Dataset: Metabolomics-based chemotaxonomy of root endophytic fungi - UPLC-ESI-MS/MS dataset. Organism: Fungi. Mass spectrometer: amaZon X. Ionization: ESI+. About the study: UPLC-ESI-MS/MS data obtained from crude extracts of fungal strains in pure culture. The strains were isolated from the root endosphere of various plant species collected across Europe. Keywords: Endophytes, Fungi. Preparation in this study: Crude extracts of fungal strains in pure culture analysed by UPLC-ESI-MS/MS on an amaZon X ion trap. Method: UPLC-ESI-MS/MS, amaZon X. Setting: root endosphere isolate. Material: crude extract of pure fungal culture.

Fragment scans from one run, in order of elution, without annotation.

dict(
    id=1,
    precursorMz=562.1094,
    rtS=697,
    peak_list=[(383.2258, 100.00), (383.6899, 49.61), (384.1699, 48.46), (384.6770, 19.74), (385.1947, 11.43), (527.3787, 7.43), (382.8359, 3.45)]
)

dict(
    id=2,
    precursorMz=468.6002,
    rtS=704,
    peak_list=[(368.3701, 100.00), (369.3817, 31.25), (311.2917, 25.54), (335.0890, 20.17), (333.0973, 16.41), (449.2363, 11.88), (451.2600, 11.35), (326.3793, 11.21), (355.1809, 9.69), (312.3499, 9.43), (450.3001, 8.80), (328.2950, 8.51), (452.3314, 7.15), (332.1175, 6.17)]
)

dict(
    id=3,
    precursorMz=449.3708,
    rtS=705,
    peak_list=[(433.2457, 100.00), (404.1793, 97.51), (431.1169, 80.62), (411.1702, 68.41), (431.9931, 59.52), (412.2338, 52.98), (429.3755, 51.12), (430.2135, 47.09), (413.2074, 33.74), (333.1494, 31.69), (332.0558, 30.52), (431.3081, 29.25), (402.2893, 28.91), (401.2725, 25.07)]
)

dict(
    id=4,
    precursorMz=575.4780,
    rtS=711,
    peak_list=[(556.3349, 100.00), (557.2582, 56.64), (462.2093, 50.44), (558.2209, 44.02), (531.2964, 38.16), (559.0566, 37.28), (332.0779, 35.23), (559.4240, 34.77), (478.3322, 32.98), (514.2827, 31.37), (339.3034, 29.66), (488.3348, 28.44), (510.9911, 27.29), (293.1958, 26.20)]
)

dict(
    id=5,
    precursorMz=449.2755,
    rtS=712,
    peak_list=[(429.2966, 100.00), (430.2605, 60.06), (431.2763, 41.55), (305.1638, 29.86), (306.0892, 19.26), (332.0753, 16.05), (335.2394, 15.66), (432.3238, 15.08), (439.1840, 13.92), (447.2711, 12.13), (411.2886, 11.65), (413.2615, 10.65), (387.2297, 10.06), (403.2807, 9.38)]
)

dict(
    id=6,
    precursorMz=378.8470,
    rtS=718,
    peak_list=[(253.1657, 100.00), (309.2233, 57.71), (293.1844, 51.46), (295.1735, 50.68), (283.2432, 29.69), (251.1316, 27.00), (239.1377, 23.46), (199.1693, 23.12), (171.1070, 20.67), (307.1819, 17.29), (159.1748, 15.84), (252.1466, 15.71), (145.0600, 15.08), (255.1691, 14.70)]
)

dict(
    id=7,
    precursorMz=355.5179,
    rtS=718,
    peak_list=[(337.2437, 100.00), (319.3114, 68.36), (338.3180, 53.56), (301.2572, 24.21), (207.2000, 17.20), (253.1560, 16.67), (309.1240, 14.62), (302.1924, 13.51), (335.2149, 12.83), (301.9913, 10.45), (193.1631, 9.74), (221.2117, 9.20), (303.2224, 9.04), (281.1160, 8.56)]
)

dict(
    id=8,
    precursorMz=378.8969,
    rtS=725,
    peak_list=[(159.1202, 100.00), (171.1308, 90.23), (293.1873, 68.80), (157.1298, 66.80), (253.1371, 60.01), (251.1366, 43.58), (197.1043, 43.14), (252.2081, 23.07), (307.2095, 23.03), (199.1096, 22.47), (183.0743, 21.95), (211.1327, 18.76), (195.0869, 16.13), (209.2048, 15.73)]
)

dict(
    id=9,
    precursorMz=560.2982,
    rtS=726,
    peak_list=[(542.2972, 100.00), (427.2563, 74.37), (543.2748, 46.39), (409.2415, 45.34), (391.2894, 40.97), (401.2610, 32.84), (540.2459, 32.62), (428.3091, 32.47), (541.2858, 32.03), (517.1915, 28.42), (393.2911, 20.48), (383.3018, 18.84), (515.3030, 16.96), (495.2830, 15.08)]
)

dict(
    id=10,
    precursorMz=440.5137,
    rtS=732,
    peak_list=[(423.2631, 100.00), (421.2246, 91.70), (422.3122, 58.94), (365.2971, 47.00), (249.1989, 39.43), (364.2655, 31.54), (393.2248, 31.37), (369.1937, 30.66), (315.1128, 28.98), (395.2475, 28.20), (403.2433, 27.95), (405.2936, 27.54), (317.1551, 21.51), (233.1670, 18.42)]
)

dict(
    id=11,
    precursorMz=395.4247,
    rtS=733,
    peak_list=[(311.1921, 100.00), (377.2675, 92.09), (293.2365, 35.91), (269.1649, 35.25), (251.1180, 20.02), (378.2999, 16.69), (325.2249, 12.76), (307.2265, 11.91), (376.3464, 10.99), (271.1937, 10.24), (312.2495, 8.92), (337.2175, 8.91), (241.1606, 7.24), (237.1993, 6.92)]
)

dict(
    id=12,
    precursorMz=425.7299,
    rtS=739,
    peak_list=[(407.2699, 100.00), (381.3040, 91.16), (408.2217, 47.78), (409.2937, 40.67), (321.3093, 39.82), (301.0996, 24.52), (363.2242, 21.01), (389.2717, 19.41), (175.2198, 19.31), (339.2047, 18.54), (283.1152, 17.02), (231.0709, 15.38), (303.3151, 14.18), (406.2460, 13.54)]
)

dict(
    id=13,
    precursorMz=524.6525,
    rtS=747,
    peak_list=[(359.1890, 100.00), (313.2717, 76.61), (359.6712, 48.80), (360.1873, 38.82), (314.2663, 20.17), (360.6571, 9.58), (481.3372, 9.03), (387.1983, 7.63), (357.7186, 7.55), (331.2456, 6.85), (479.1228, 6.77), (358.1989, 6.37), (407.0877, 5.09), (479.2773, 4.27)]
)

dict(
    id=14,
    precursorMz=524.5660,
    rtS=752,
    peak_list=[(479.3980, 100.00), (327.1158, 36.28), (480.2837, 24.17), (506.3581, 21.31), (283.1276, 21.02), (285.1369, 18.29), (508.2199, 15.80), (505.3057, 15.49), (507.1175, 11.06), (433.2124, 10.01), (329.1325, 9.91), (501.2092, 9.90), (507.3606, 9.79), (504.4191, 9.00)]
)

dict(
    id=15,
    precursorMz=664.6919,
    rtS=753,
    peak_list=[(334.1157, 100.00), (335.1423, 23.86), (607.3038, 23.82), (608.2980, 19.30), (551.2692, 17.20), (646.2918, 11.51), (336.1350, 11.46), (645.2916, 9.64), (647.2854, 7.42), (495.1732, 6.92), (311.0679, 6.41), (333.0550, 6.37), (330.0980, 6.32), (552.2778, 6.17)]
)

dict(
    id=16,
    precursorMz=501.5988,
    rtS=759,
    peak_list=[(483.2428, 100.00), (482.3398, 88.53), (454.1105, 43.77), (484.4086, 33.08), (457.1581, 31.35), (439.1875, 29.10), (456.0024, 28.74), (436.0591, 26.66), (375.2036, 23.60), (317.2170, 23.51), (485.2108, 22.07), (305.1236, 20.89), (438.0684, 19.23), (441.1597, 18.03)]
)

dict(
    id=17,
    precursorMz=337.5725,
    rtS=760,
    peak_list=[(225.0238, 100.00), (238.9983, 79.00), (170.9458, 67.19), (188.9701, 38.21), (184.9749, 38.11), (198.9809, 33.64), (174.9344, 29.20), (252.9965, 26.88), (212.9432, 24.28), (279.0115, 21.46), (226.9928, 20.91), (233.0353, 19.90), (237.0075, 19.51), (293.0404, 17.76)]
)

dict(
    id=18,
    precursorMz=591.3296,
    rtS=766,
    peak_list=[(411.3593, 100.00), (412.3268, 27.44), (429.3345, 18.41), (430.3164, 5.08), (554.3147, 3.56)]
)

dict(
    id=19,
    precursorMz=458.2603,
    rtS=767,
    peak_list=[(439.2408, 100.00), (366.4095, 62.70), (421.2361, 59.81), (247.0730, 55.03), (438.3962, 47.41), (440.3519, 39.26), (441.2998, 34.08), (245.1044, 25.93), (422.3162, 20.76), (367.3805, 20.42), (393.1490, 19.37), (376.2558, 19.25), (411.2888, 16.75), (369.1653, 15.32)]
)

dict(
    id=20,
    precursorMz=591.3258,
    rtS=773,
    peak_list=[(411.3636, 100.00), (553.3665, 33.64), (412.3542, 30.10), (589.3347, 24.76), (429.3608, 21.20), (554.4152, 21.12), (574.2762, 7.72), (571.4000, 7.42), (572.3033, 6.16), (573.1732, 5.41), (553.5134, 5.30), (573.3561, 5.20), (495.2132, 4.92), (555.2032, 4.77)]
)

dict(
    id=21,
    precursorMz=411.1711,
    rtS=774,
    peak_list=[(299.1920, 100.00), (300.1907, 18.87), (391.2643, 12.96), (381.2357, 12.33), (267.1608, 10.66), (285.0804, 10.50), (283.1483, 9.00), (393.2964, 8.00), (365.2449, 7.18), (284.0485, 5.82), (190.0478, 5.07), (394.2796, 4.62), (392.1785, 4.50), (351.2380, 4.14)]
)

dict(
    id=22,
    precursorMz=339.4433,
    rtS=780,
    peak_list=[(321.2813, 100.00), (303.2868, 34.59), (322.2754, 23.13), (255.2384, 12.55), (241.2014, 7.84), (304.3147, 6.90), (227.1558, 6.43), (157.1480, 5.30), (283.2233, 5.27), (269.2494, 5.21), (171.1998, 5.13), (223.2047, 5.11), (199.1088, 4.77), (177.1070, 4.66)]
)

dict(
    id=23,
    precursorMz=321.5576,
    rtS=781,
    peak_list=[(303.2853, 100.00), (304.2705, 23.28), (109.0653, 11.19), (149.0992, 7.50), (177.1103, 6.12), (121.0795, 5.75), (135.1688, 5.60), (163.1131, 5.22), (123.1328, 4.89), (247.2046, 4.55), (205.1676, 4.18), (136.1256, 3.66), (191.1250, 3.44), (151.1792, 3.11)]
)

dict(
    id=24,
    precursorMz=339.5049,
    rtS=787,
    peak_list=[(321.3111, 100.00), (303.3014, 40.45), (307.9517, 22.85), (255.1525, 18.15), (171.1247, 10.86), (304.3058, 8.87), (322.3548, 8.00), (247.3052, 7.80), (163.2084, 7.24), (269.2013, 6.79), (157.0803, 6.14), (141.1193, 6.07), (322.0699, 5.75), (320.8055, 5.62)]
)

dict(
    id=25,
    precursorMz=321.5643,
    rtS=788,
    peak_list=[(303.2616, 100.00), (109.1259, 12.45), (233.2176, 10.69), (302.1154, 9.33), (304.3077, 9.28), (224.9906, 8.87), (179.1156, 7.35), (151.8654, 7.12), (220.2093, 6.71), (149.0852, 5.83), (123.1230, 5.68), (165.1158, 5.34), (163.1088, 5.33), (205.2095, 5.16)]
)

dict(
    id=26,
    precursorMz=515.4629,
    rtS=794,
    peak_list=[(395.3006, 100.00), (435.2943, 27.12), (396.3197, 19.26), (427.2281, 5.35), (436.2703, 4.64), (411.3699, 3.79), (397.3396, 3.58)]
)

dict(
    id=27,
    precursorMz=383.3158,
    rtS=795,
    peak_list=[(341.1260, 100.00), (342.1135, 26.29), (340.1379, 18.24), (343.0804, 12.26), (336.1796, 11.16), (339.1185, 8.69), (361.2607, 8.58), (361.7940, 8.22), (359.8326, 8.03), (360.3537, 7.93), (363.2745, 6.53), (360.0742, 4.96), (363.0408, 4.84), (371.2629, 4.53)]
)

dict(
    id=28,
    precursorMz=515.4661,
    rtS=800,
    peak_list=[(395.2654, 100.00), (435.3605, 46.09), (422.4747, 43.70), (496.3676, 31.71), (396.2869, 20.46), (257.2471, 20.01), (471.3245, 19.63), (256.2595, 17.30), (497.2472, 16.92), (507.2297, 16.61), (473.3104, 16.35), (498.2780, 14.97), (478.2946, 14.89), (423.5063, 14.77)]
)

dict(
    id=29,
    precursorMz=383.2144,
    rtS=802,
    peak_list=[(341.1248, 100.00), (340.1227, 72.46), (339.0939, 26.51), (342.1437, 21.37), (359.8128, 18.54), (360.8988, 16.35), (360.4322, 14.15), (257.1238, 13.51), (359.3454, 13.43), (336.0862, 13.12), (365.3410, 11.12), (359.0060, 10.72), (363.1890, 9.72), (323.2598, 9.11)]
)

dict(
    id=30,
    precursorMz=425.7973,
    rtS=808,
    peak_list=[(407.2882, 100.00), (379.2725, 28.83), (408.2432, 27.32), (301.1398, 24.17), (197.0535, 16.14), (409.2987, 15.55), (339.2364, 15.33), (283.1688, 15.06), (255.1714, 13.33), (397.3194, 11.73), (279.1666, 8.94), (299.2492, 8.75), (384.3222, 8.30), (337.2040, 7.92)]
)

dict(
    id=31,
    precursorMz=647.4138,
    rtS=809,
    peak_list=[(441.2938, 100.00), (629.2838, 59.23), (591.3612, 34.77), (385.1983, 34.69), (630.3182, 18.64), (442.2569, 16.67), (613.3054, 14.62), (609.3986, 13.34), (592.3115, 12.95), (347.1668, 11.99), (386.2676, 11.59), (329.1299, 11.56), (601.3370, 11.32), (291.0917, 10.46)]
)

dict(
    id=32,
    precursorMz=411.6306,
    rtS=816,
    peak_list=[(353.2479, 100.00), (354.2652, 23.30), (269.1752, 22.97), (393.2894, 14.34), (191.0710, 10.38), (287.1729, 8.72), (341.2737, 7.38), (229.0972, 6.72), (241.1695, 6.35), (285.1451, 6.15), (309.1451, 4.28), (394.2815, 4.16), (270.0533, 4.12), (295.2051, 4.10)]
)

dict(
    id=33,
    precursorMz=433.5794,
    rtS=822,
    peak_list=[(414.3009, 100.00), (413.4084, 61.62), (415.1890, 36.13), (417.4823, 35.84), (313.1006, 31.54), (373.2221, 23.85), (410.3343, 23.63), (424.2098, 21.58), (269.8969, 21.34), (412.9856, 21.18), (413.1375, 21.01), (273.1956, 21.00), (415.4164, 20.23), (416.7720, 18.48)]
)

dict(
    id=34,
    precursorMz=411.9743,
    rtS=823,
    peak_list=[(395.3211, 100.00), (353.2280, 23.96), (269.1713, 17.35), (175.1449, 9.10), (283.1765, 7.57), (271.1710, 7.32), (354.2311, 5.76), (287.1398, 4.86), (393.2353, 4.82), (255.1835, 4.64), (189.0781, 4.11), (297.1955, 3.44), (325.2241, 3.25), (159.0868, 3.13)]
)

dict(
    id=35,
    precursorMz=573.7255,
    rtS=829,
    peak_list=[(536.3384, 100.00), (556.3953, 83.45), (555.3488, 69.34), (393.1530, 50.88), (530.3213, 46.73), (529.2278, 45.12), (554.2377, 38.82), (535.2413, 37.67), (557.2002, 36.87), (562.7341, 31.79), (318.0414, 31.76), (554.4473, 31.67), (539.4918, 27.37), (515.2893, 27.25)]
)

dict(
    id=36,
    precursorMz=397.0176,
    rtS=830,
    peak_list=[(311.2067, 100.00), (377.2468, 65.23), (269.1574, 29.81), (378.3216, 28.34), (312.2273, 26.90), (251.1544, 22.88), (293.1990, 21.42), (325.1949, 18.01), (307.2076, 15.33), (271.2504, 13.01), (241.1290, 10.60), (270.1426, 7.34), (326.1994, 6.63), (297.2007, 6.58)]
)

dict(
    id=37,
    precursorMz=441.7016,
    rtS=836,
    peak_list=[(423.3176, 100.00), (424.2990, 48.61), (405.2411, 36.89), (345.2081, 35.25), (235.1169, 28.49), (422.3664, 27.95), (395.3524, 25.10), (327.2412, 24.67), (412.8705, 23.99), (189.1075, 23.45), (287.2172, 23.08), (425.3472, 20.63), (214.1790, 18.42), (341.2262, 18.27)]
)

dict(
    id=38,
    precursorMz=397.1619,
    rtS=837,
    peak_list=[(311.2343, 100.00), (377.2629, 96.19), (269.1614, 46.36), (293.1678, 38.96), (297.2189, 29.30), (379.2538, 26.51), (312.2497, 26.39), (325.2793, 23.63), (378.2623, 23.47), (307.2326, 21.29), (251.1105, 18.86), (241.1725, 18.12), (253.0966, 14.40), (271.2050, 14.38)]
)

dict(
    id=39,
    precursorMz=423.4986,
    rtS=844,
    peak_list=[(405.3949, 100.00), (195.0604, 74.66), (406.1947, 49.93), (239.0222, 48.00), (384.1085, 47.34), (417.6783, 46.31), (402.0315, 43.31), (229.0892, 43.24), (407.3074, 42.85), (400.3015, 38.70), (401.2757, 36.35), (279.1592, 35.60), (377.1119, 33.18), (343.2122, 31.15)]
)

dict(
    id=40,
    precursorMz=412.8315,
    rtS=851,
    peak_list=[(301.0857, 100.00), (393.2953, 41.48), (302.1451, 22.30), (394.3651, 15.25), (395.2245, 11.95), (269.1484, 10.47), (367.1842, 9.88), (188.9888, 9.83), (396.3306, 9.61), (309.2592, 8.24), (283.1436, 7.48), (365.2241, 7.40), (366.2718, 7.25), (354.3161, 5.47)]
)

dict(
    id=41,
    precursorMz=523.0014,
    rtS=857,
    peak_list=[(298.3677, 100.00), (270.3271, 79.30), (271.1746, 7.48)]
)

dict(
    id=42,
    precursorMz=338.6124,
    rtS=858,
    peak_list=[(321.2846, 100.00), (303.2908, 90.58), (304.2821, 25.83), (322.2403, 20.91), (149.0811, 11.09), (111.1334, 10.10), (163.1103, 9.97), (177.1785, 8.39), (191.1526, 8.32), (240.2008, 6.71), (135.1025, 6.64), (254.2052, 6.45), (205.1628, 6.03), (219.2063, 6.03)]
)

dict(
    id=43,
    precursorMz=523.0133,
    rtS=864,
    peak_list=[(298.3576, 100.00), (270.3262, 80.27), (299.3006, 14.82), (268.2776, 6.27), (255.0869, 5.43), (300.3680, 3.51)]
)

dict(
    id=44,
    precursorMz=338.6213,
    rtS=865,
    peak_list=[(321.2930, 100.00), (303.3160, 83.74), (304.2977, 28.15), (322.2621, 19.10), (163.1332, 10.67), (149.0892, 9.80), (240.1460, 8.76), (111.1025, 8.09), (177.1730, 7.93), (193.1518, 7.50), (121.1119, 6.84), (209.2063, 6.43), (109.1395, 6.09), (191.2274, 6.06)]
)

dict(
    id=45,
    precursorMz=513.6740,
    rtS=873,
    peak_list=[(479.3342, 100.00), (327.1711, 99.17), (495.3716, 86.82), (496.3543, 53.76), (477.3577, 52.34), (494.2916, 47.85), (427.2783, 43.19), (429.2940, 33.37), (256.2341, 29.47), (455.2769, 23.57), (283.2387, 21.58), (371.1997, 21.39), (478.3508, 21.15), (385.1754, 19.10)]
)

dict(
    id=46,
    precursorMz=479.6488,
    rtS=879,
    peak_list=[(197.1222, 100.00), (461.3668, 15.30), (462.3562, 12.72), (458.2807, 11.55), (239.1519, 11.09), (198.1932, 10.49), (265.1461, 10.02), (339.1160, 9.94), (435.2873, 9.48), (459.9895, 9.47), (355.1343, 8.44), (459.3049, 7.99), (433.3319, 6.83), (470.3970, 6.16)]
)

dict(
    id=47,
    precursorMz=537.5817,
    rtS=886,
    peak_list=[(255.1324, 100.00), (491.3114, 33.79), (256.1660, 11.05), (197.0778, 9.67), (492.3460, 9.16), (213.1064, 5.57), (490.9324, 3.94), (527.1790, 3.47), (239.1450, 3.44), (197.2146, 3.10)]
)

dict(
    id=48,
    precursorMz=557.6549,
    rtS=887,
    peak_list=[(539.4736, 100.00), (513.5357, 81.35), (538.3845, 80.08), (317.7100, 78.03), (371.1569, 76.46), (293.1735, 61.57), (352.3029, 57.81), (483.3031, 57.32), (516.6781, 56.49), (542.8884, 52.98), (556.0534, 52.78), (431.2713, 48.58), (471.4612, 47.97), (520.2409, 45.09)]
)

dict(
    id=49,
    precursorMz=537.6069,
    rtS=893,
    peak_list=[(255.1060, 100.00), (197.0611, 18.10), (256.1067, 12.51), (213.0490, 8.89), (491.3193, 7.31), (492.3961, 4.56)]
)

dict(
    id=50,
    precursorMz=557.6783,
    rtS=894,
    peak_list=[(538.3474, 100.00), (371.2255, 87.99), (539.2606, 72.02), (513.3361, 53.37), (521.3939, 51.32), (541.4140, 38.21), (522.3073, 33.42), (540.3143, 30.25), (539.8900, 27.93), (543.2719, 27.17), (514.4296, 26.22), (476.1880, 23.96), (206.1935, 23.57), (445.2708, 21.31)]
)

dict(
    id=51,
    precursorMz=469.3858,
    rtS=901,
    peak_list=[(283.1253, 100.00), (451.2480, 86.91), (339.0893, 86.62), (337.1022, 80.22), (452.3253, 72.36), (425.2076, 66.65), (334.2109, 63.23), (450.3707, 58.35), (335.1003, 57.37), (414.2462, 49.66), (328.0401, 45.97), (393.7520, 45.36), (340.1949, 44.80), (449.3484, 43.92)]
)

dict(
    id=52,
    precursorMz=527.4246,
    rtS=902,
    peak_list=[(255.1233, 100.00), (491.3326, 46.80), (327.1879, 32.91), (525.3751, 31.37), (256.1208, 18.85), (492.3535, 15.23), (197.0630, 14.05), (511.3319, 8.62), (283.2041, 7.80), (213.1786, 7.27), (509.3618, 7.23), (508.3328, 6.37), (433.2367, 6.26), (509.1734, 6.16)]
)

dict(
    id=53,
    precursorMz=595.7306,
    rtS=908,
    peak_list=[(313.1668, 100.00), (255.1154, 27.08), (271.1197, 13.04), (314.1965, 11.13), (256.1022, 3.69)]
)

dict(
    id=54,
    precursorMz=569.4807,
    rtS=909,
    peak_list=[(313.1530, 100.00), (255.1068, 25.71), (271.1328, 23.74), (371.2042, 19.17), (314.1628, 16.31), (535.4087, 11.28), (256.1091, 8.06), (524.3743, 6.12), (553.2429, 5.86), (315.1951, 4.81), (550.5924, 4.68), (552.3662, 4.67), (213.0421, 4.47), (496.2607, 3.27)]
)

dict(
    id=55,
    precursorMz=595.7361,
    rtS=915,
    peak_list=[(313.1597, 100.00), (255.1459, 26.73), (271.1400, 16.60), (314.1910, 11.74), (213.0704, 4.17), (256.1130, 3.38)]
)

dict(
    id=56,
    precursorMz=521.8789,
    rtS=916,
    peak_list=[(461.3235, 100.00), (462.3206, 43.29), (239.0793, 42.46), (298.3451, 15.76), (270.2809, 11.94), (503.2084, 11.27), (240.0191, 8.11), (350.3515, 6.52), (330.7259, 5.65), (435.0219, 5.61), (406.7095, 5.55), (463.3714, 5.55), (240.2088, 5.14), (196.9594, 4.68)]
)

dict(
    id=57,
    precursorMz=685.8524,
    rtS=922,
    peak_list=[(487.1781, 100.00), (599.3656, 84.03), (602.5552, 57.37), (666.4882, 56.84), (598.2094, 49.02), (515.3043, 47.12), (640.3028, 44.43), (419.2096, 29.47), (438.3029, 22.57), (683.5851, 22.18), (617.2124, 21.39), (365.2429, 18.49), (270.9903, 16.54), (642.3331, 14.21)]
)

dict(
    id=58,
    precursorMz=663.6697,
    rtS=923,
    peak_list=[(607.3290, 100.00), (551.2870, 87.35), (552.2773, 41.46), (608.2676, 29.47), (495.2793, 28.54), (496.2834, 17.77), (553.3123, 4.93), (497.2985, 4.07)]
)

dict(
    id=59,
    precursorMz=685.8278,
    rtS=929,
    peak_list=[(654.1164, 100.00), (647.5407, 78.12), (515.3059, 71.88), (337.3655, 57.37), (615.4248, 57.37), (683.5084, 56.49), (611.4180, 53.03), (403.0544, 52.15), (249.2406, 41.50), (340.2717, 39.94), (669.3973, 39.31), (431.1173, 39.23), (651.3546, 38.96), (495.4591, 38.57)]
)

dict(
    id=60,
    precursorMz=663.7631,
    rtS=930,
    peak_list=[(607.2983, 100.00), (551.2895, 96.29), (552.3008, 47.19), (495.3017, 28.98), (608.2979, 27.03), (496.2724, 16.80), (553.2805, 4.28), (497.2926, 3.31), (549.2716, 3.22), (607.8751, 3.13), (609.2441, 3.03)]
)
